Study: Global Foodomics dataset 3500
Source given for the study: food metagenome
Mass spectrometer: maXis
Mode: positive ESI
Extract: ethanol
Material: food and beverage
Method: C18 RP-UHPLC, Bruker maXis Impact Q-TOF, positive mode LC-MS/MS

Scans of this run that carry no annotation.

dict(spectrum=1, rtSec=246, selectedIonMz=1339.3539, ions={135.003: 3, 177.053: 6, 207.064: 14, 537.153: 3, 729.202: 4, 891.254: 31, 892.258: 13, 1177.291: 6, 1336.859: 2, 1339.352: 100})

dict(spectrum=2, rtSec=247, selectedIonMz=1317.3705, ions={145.028: 3, 175.038: 5, 177.054: 64, 178.055: 7, 207.065: 100, 208.069: 12, 287.058: 7, 321.100: 3, 339.106: 19, 340.108: 3, 351.107: 3, 369.120: 13, 370.119: 4, 449.106: 5, 545.165: 4, 707.218: 6, 708.219: 3})

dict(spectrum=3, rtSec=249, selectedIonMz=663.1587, ions={117.034: 7, 135.005: 5, 145.027: 14, 175.040: 5, 177.054: 100, 178.058: 12, 207.067: 5, 287.054: 28, 293.034: 7, 325.064: 7, 358.088: 6, 358.996: 5, 367.086: 8, 377.056: 6, 505.063: 7, 539.106: 11, 602.021: 5, 622.029: 58, 623.027: 6})

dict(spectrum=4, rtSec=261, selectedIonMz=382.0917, ions={91.054: 3, 98.976: 13, 110.975: 6, 117.034: 13, 118.035: 5, 119.049: 15, 124.992: 5, 128.985: 3, 140.986: 6, 143.002: 7, 145.029: 60, 146.033: 3, 147.045: 18, 148.049: 3, 149.060: 11, 152.987: 3, 158.997: 20, 161.012: 3, 170.996: 5, 175.039: 38, 175.076: 3, 176.043: 3, 177.008: 4, 177.054: 100, 178.057: 6, 182.996: 4, 185.013: 16, 189.008: 4, 201.007: 47, 203.022: 7, 207.065: 32, 208.070: 6, 219.017: 45, 237.028: 34, 261.027: 15, 279.038: 14})

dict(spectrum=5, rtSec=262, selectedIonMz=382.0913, ions={91.057: 4, 98.975: 15, 110.976: 10, 117.034: 13, 119.050: 14, 124.994: 10, 131.047: 4, 132.019: 5, 143.003: 12, 145.028: 38, 146.032: 10, 147.045: 19, 149.060: 12, 154.999: 4, 157.035: 4, 158.997: 10, 161.010: 4, 170.995: 8, 175.039: 49, 176.045: 7, 177.009: 5, 177.055: 100, 178.059: 9, 179.069: 8, 185.013: 8, 189.005: 6, 195.009: 4, 201.007: 38, 203.023: 10, 207.065: 38, 208.070: 7, 219.019: 50, 237.026: 30, 261.028: 24, 279.041: 12, 321.048: 7})

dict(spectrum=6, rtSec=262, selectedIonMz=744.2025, ions={177.055: 38, 178.057: 3, 195.064: 4, 199.037: 4, 245.066: 3, 321.099: 5, 329.084: 8, 339.108: 5, 505.131: 3, 523.142: 100, 524.144: 18, 525.153: 3, 553.147: 3})

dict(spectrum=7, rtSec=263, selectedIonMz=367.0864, ions={98.974: 16, 110.974: 5, 112.991: 6, 116.985: 5, 117.032: 24, 124.991: 13, 131.048: 3, 134.037: 5, 140.985: 4, 143.000: 7, 145.029: 73, 146.031: 10, 149.059: 7, 158.995: 12, 161.012: 6, 170.997: 5, 173.011: 4, 177.009: 6, 177.054: 100, 178.060: 14, 182.999: 4, 185.010: 19, 189.007: 4, 201.007: 35, 219.016: 41, 237.029: 22, 261.025: 5, 279.038: 8, 321.051: 4})

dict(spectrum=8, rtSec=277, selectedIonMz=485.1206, ions={117.033: 11, 119.048: 7, 145.029: 50, 146.034: 5, 147.045: 21, 149.061: 9, 152.988: 5, 170.996: 5, 175.039: 34, 176.045: 4, 177.055: 100, 178.057: 15, 182.996: 4, 201.009: 7, 207.065: 52, 208.068: 6, 219.017: 4, 263.026: 7, 269.032: 7, 281.035: 14, 287.042: 4, 295.016: 4, 295.047: 4, 299.042: 12, 305.035: 4, 317.053: 25, 323.046: 8, 341.055: 6, 367.071: 7, 389.059: 4, 395.069: 6, 407.065: 16, 408.065: 5, 425.078: 25, 426.081: 4, 443.086: 5})

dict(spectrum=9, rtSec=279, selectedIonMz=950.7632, ions={127.037: 2, 177.054: 7, 207.065: 28, 339.106: 2, 351.107: 4, 352.113: 2, 369.118: 11, 535.141: 5, 537.153: 3, 644.011: 2, 729.201: 100, 730.204: 31, 731.205: 9, 759.212: 25, 760.214: 10, 761.226: 2})

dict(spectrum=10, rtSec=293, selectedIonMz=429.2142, ions={135.001: 5, 135.031: 8, 137.060: 56, 138.066: 6, 152.057: 100, 153.041: 22, 427.168: 8, 429.211: 5})

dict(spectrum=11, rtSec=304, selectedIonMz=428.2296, ions={122.032: 3, 135.030: 11, 137.061: 29, 138.062: 5, 152.057: 100, 153.060: 5, 428.225: 10})

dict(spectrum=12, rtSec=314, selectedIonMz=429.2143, ions={90.976: 3, 110.033: 7, 123.042: 4, 136.015: 6, 137.059: 48, 138.063: 8, 141.126: 3, 153.041: 100, 154.022: 3, 154.045: 7, 179.070: 14})

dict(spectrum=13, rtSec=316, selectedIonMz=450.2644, ions={137.060: 4, 177.151: 7, 298.180: 13, 299.187: 10, 300.192: 4, 312.195: 11, 313.202: 23, 314.208: 7, 450.263: 100})

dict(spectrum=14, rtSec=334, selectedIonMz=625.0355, ions={393.971: 2, 455.988: 2, 475.994: 3, 477.989: 4, 540.006: 11, 558.018: 4, 622.029: 100, 623.031: 17})

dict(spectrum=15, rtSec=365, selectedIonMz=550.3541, ions={137.060: 4, 284.236: 2, 310.185: 4, 324.197: 7, 325.200: 2, 338.210: 5, 352.225: 6, 366.242: 5, 368.267: 2, 380.262: 4, 381.270: 5, 394.278: 2, 395.288: 2, 396.290: 4, 408.290: 7, 447.237: 7, 532.343: 97, 533.345: 39, 534.355: 7, 548.054: 2, 550.353: 100})

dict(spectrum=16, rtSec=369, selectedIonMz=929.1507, ions={135.004: 4, 308.126: 100, 309.128: 16, 310.130: 4, 326.138: 8, 644.007: 32, 645.014: 5, 749.523: 2})

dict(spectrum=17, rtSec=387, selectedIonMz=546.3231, ions={216.140: 6, 366.206: 5, 409.257: 5, 546.321: 100})

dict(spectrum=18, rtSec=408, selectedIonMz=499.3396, ions={120.967: 7, 121.101: 4, 164.009: 3, 176.994: 5, 184.074: 5, 189.159: 3, 195.002: 10, 273.184: 5, 337.275: 17, 338.283: 3, 377.267: 5, 439.225: 15, 457.233: 100, 458.238: 27, 459.238: 3, 467.315: 44, 468.318: 10, 499.342: 7})

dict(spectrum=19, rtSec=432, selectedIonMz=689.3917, ions={137.046: 100, 138.057: 8, 277.185: 4, 413.219: 48, 414.216: 11, 622.031: 7, 689.392: 63})

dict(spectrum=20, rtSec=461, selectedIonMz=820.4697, ions={146.978: 5, 184.073: 13, 197.075: 7, 337.204: 5, 359.188: 6, 637.406: 100, 638.414: 38, 639.428: 9, 761.398: 60, 762.408: 28, 763.402: 6, 820.473: 65})

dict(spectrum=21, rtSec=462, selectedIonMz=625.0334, ions={393.970: 3, 455.987: 2, 475.995: 3, 477.989: 4, 540.006: 11, 558.016: 4, 622.029: 100, 623.032: 17})

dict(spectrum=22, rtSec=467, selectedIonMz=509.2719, ions={133.101: 3, 134.999: 2, 173.006: 5, 337.275: 19, 338.279: 8, 359.252: 2, 377.264: 2, 479.329: 2, 507.330: 10, 509.271: 100})

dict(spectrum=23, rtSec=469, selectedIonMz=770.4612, ions={111.047: 7, 121.101: 5, 137.058: 23, 138.063: 6, 167.107: 4, 184.075: 20, 203.181: 4, 231.174: 12, 243.217: 4, 249.184: 22, 277.182: 100, 278.182: 20, 286.992: 4, 295.198: 5, 320.222: 11, 335.260: 19, 336.263: 7, 351.213: 18, 611.430: 73, 612.432: 31, 613.447: 5, 629.437: 22, 630.443: 9, 752.450: 5, 753.455: 6, 767.532: 4})

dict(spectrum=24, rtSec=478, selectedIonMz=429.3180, ions={311.299: 16, 312.303: 3, 429.319: 100})

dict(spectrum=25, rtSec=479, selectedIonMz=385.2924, ions={123.080: 5, 324.327: 22, 385.293: 100})

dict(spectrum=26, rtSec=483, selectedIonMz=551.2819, ions={93.071: 4, 95.088: 3, 109.101: 2, 137.058: 2, 199.146: 2, 215.017: 13, 289.066: 3, 321.228: 3, 337.274: 30, 338.280: 7, 359.269: 2, 463.268: 17, 464.272: 7, 509.268: 14, 510.280: 5, 551.282: 100})

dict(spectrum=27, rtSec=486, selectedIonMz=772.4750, ions={95.084: 4, 135.115: 4, 137.059: 15, 179.107: 5, 184.076: 5, 231.176: 13, 249.082: 4, 249.186: 27, 250.186: 12, 277.180: 100, 278.183: 35, 296.197: 4, 306.280: 10, 307.281: 7, 320.231: 5, 337.273: 19, 351.218: 11, 460.278: 5, 478.294: 5, 613.444: 95, 614.452: 46, 615.444: 10, 631.455: 29, 632.452: 15, 754.465: 7, 755.470: 4})

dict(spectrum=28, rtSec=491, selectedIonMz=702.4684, ions={146.982: 9, 184.072: 100, 185.078: 4, 497.428: 2, 519.403: 23, 520.404: 9, 521.407: 3, 643.387: 11, 644.010: 3, 644.398: 3, 702.469: 23})

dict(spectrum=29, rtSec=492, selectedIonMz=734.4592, ions={109.103: 4, 123.043: 10, 137.133: 3, 147.114: 3, 179.109: 4, 180.112: 5, 184.073: 37, 189.162: 15, 217.159: 15, 235.168: 15, 251.096: 4, 263.164: 100, 264.167: 12, 281.177: 13, 282.179: 4, 313.273: 30, 314.278: 6, 337.203: 30, 338.203: 9, 339.202: 4, 355.206: 5, 377.262: 8, 378.265: 4, 575.434: 33, 576.439: 18, 577.433: 3, 593.442: 79, 594.446: 28, 595.447: 9, 596.449: 7, 734.458: 7})

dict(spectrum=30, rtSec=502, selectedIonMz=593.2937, ions={109.104: 3, 257.027: 6, 337.273: 26, 338.273: 6, 377.271: 4, 489.269: 4, 505.274: 16, 506.282: 8, 533.273: 4, 551.288: 13, 593.292: 100})
